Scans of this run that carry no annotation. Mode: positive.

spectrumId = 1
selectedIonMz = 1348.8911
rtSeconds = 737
m/z RelativeIntensity
685.4346 1.00
686.4376 0.63
687.4414 0.13
1348.8870 0.13
430.9129 0.04
686.6116 0.03
1280.7661 0.03
1289.9998 0.03
685.7198 0.03
243.9477 0.02
600.8965 0.02
634.8821 0.02
681.4789 0.02
703.5803 0.02
242.9291 0.02
498.9535 0.02
664.8871 0.02
689.1851 0.02

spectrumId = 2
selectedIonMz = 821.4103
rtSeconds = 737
m/z RelativeIntensity
685.4360 1.00
686.4395 0.56
687.4317 0.19
158.9656 0.14
226.9536 0.13
430.9183 0.10
163.1302 0.09
763.4576 0.09
142.9347 0.08
310.9134 0.08
776.8685 0.08
488.3295 0.08
760.7653 0.07
162.1117 0.07
684.7562 0.07
379.9224 0.07
754.0333 0.07
157.0967 0.07

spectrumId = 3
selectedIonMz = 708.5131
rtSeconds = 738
m/z RelativeIntensity
708.5129 1.00
663.4557 0.90
664.4576 0.47
495.2664 0.39
551.3297 0.24
496.2709 0.17
439.2050 0.15
552.3320 0.12
607.3954 0.11
665.4609 0.11
705.4707 0.09
705.4169 0.08
706.4228 0.07
226.9494 0.06
497.2706 0.05
666.4837 0.05
440.2078 0.05
705.1431 0.04

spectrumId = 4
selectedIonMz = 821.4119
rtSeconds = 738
m/z RelativeIntensity
685.4362 1.00
686.4435 0.67
161.1095 0.25
687.4357 0.18
362.9297 0.12
105.9506 0.10
757.5663 0.10
155.1303 0.10
163.1238 0.09
160.1123 0.09
494.3562 0.09
481.2261 0.08
481.2960 0.08
269.1548 0.08
297.9897 0.08
284.9121 0.08
488.3323 0.08
158.0943 0.08

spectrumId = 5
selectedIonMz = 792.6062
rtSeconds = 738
m/z RelativeIntensity
130.1576 1.00
132.1715 0.19
247.1582 0.15
158.9621 0.14
685.4345 0.13
463.7742 0.12
709.4035 0.12
131.1210 0.12
129.1073 0.11
136.1125 0.10
792.6131 0.10
226.9543 0.09
51.0142 0.09
478.7841 0.09
298.9146 0.09
313.1509 0.09
366.9095 0.09
711.3782 0.09

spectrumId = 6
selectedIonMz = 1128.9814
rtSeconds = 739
m/z RelativeIntensity
466.5355 1.00
467.5430 0.57
468.5423 0.10
226.9540 0.09
294.9440 0.09
941.5488 0.08
1128.9722 0.08
464.4817 0.07
470.3942 0.07
304.2235 0.07
465.5590 0.06
703.6113 0.06
311.9370 0.06
400.9032 0.06
407.2325 0.06
472.1311 0.06
615.4575 0.06
447.9411 0.06

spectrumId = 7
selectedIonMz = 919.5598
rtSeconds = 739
m/z RelativeIntensity
919.5603 1.00
901.5474 0.14
832.5497 0.10
833.5525 0.07
677.2975 0.06
503.2481 0.06
903.5488 0.05
859.5373 0.04
226.9487 0.04
504.2433 0.04
591.2607 0.04
465.2293 0.03
875.5699 0.03
592.2649 0.03
902.5529 0.03
917.5296 0.03
565.2401 0.03
537.2474 0.03

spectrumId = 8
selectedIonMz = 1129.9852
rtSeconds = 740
m/z RelativeIntensity
466.5348 1.00
467.5421 0.26
468.5396 0.17
226.9536 0.13
1129.9738 0.11
158.9686 0.09
362.9247 0.09
630.6135 0.08
770.8636 0.08
226.9764 0.08
686.4521 0.07
254.9946 0.06
430.9270 0.06
965.0215 0.06
237.2064 0.06
294.9392 0.06
800.3172 0.06
941.8160 0.06

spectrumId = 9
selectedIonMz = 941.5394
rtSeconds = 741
m/z RelativeIntensity
941.5370 1.00
699.2747 0.50
226.9500 0.44
815.5374 0.29
634.8669 0.28
770.8685 0.18
277.1773 0.18
937.5590 0.17
938.5790 0.17
362.9229 0.16
279.1553 0.16
639.2598 0.15
614.2473 0.15
504.2468 0.14
158.9622 0.14
277.1397 0.14
499.2056 0.13
609.2544 0.13

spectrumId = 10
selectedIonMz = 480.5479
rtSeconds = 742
m/z RelativeIntensity
480.5504 1.00
412.8260 0.10
249.1112 0.09
228.2347 0.09
256.2627 0.08
478.5276 0.08
226.2545 0.08
464.5179 0.08
301.2105 0.07
320.8759 0.07
328.3597 0.07
478.3439 0.07
471.7415 0.06
255.2856 0.06
478.4129 0.05

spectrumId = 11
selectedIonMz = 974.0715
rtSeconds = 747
m/z RelativeIntensity
494.5634 1.00
226.9503 0.47
495.5632 0.35
467.5375 0.24
702.8635 0.22
838.8315 0.19
362.9226 0.16
294.9337 0.14
496.5769 0.13
770.8369 0.13
466.5326 0.12
228.9523 0.11
430.9096 0.10
566.8863 0.08
634.8705 0.08
498.8969 0.07
369.0675 0.06
265.9621 0.06

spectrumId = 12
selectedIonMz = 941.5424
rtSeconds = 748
m/z RelativeIntensity
699.2755 1.00
941.5392 0.91
466.5352 0.63
226.9494 0.56
700.2846 0.56
430.9122 0.25
537.2257 0.23
467.5424 0.22
526.2299 0.18
923.5339 0.17
362.9227 0.16
614.2438 0.16
909.5142 0.15
558.2184 0.15
504.2478 0.15
585.2380 0.14
613.2335 0.13
553.2305 0.13

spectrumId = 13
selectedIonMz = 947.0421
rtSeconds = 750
m/z RelativeIntensity
466.5351 1.00
467.5379 0.30
468.5428 0.14
226.9537 0.11
942.5445 0.11
943.5465 0.08
699.2764 0.08
430.9171 0.08
362.9242 0.07
701.2885 0.06
227.9516 0.05
569.5552 0.05
944.5462 0.05
700.2836 0.05
515.2231 0.05
613.2551 0.04
787.8366 0.04
809.5482 0.04

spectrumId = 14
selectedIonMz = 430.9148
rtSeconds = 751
m/z RelativeIntensity
226.9516 1.00
158.9630 0.17
228.9507 0.11
294.9413 0.09
99.1370 0.07
184.8912 0.06
318.8643 0.05
388.8634 0.05
243.9360 0.05
363.8728 0.05
292.9872 0.04
90.9770 0.04
227.9575 0.04

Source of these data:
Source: Cyanobacteria
Mass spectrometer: maXis
Preparation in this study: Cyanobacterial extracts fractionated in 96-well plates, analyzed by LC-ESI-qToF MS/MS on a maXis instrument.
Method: LC-ESI-qToF MS/MS, maXis
Title: Cyanobacteria
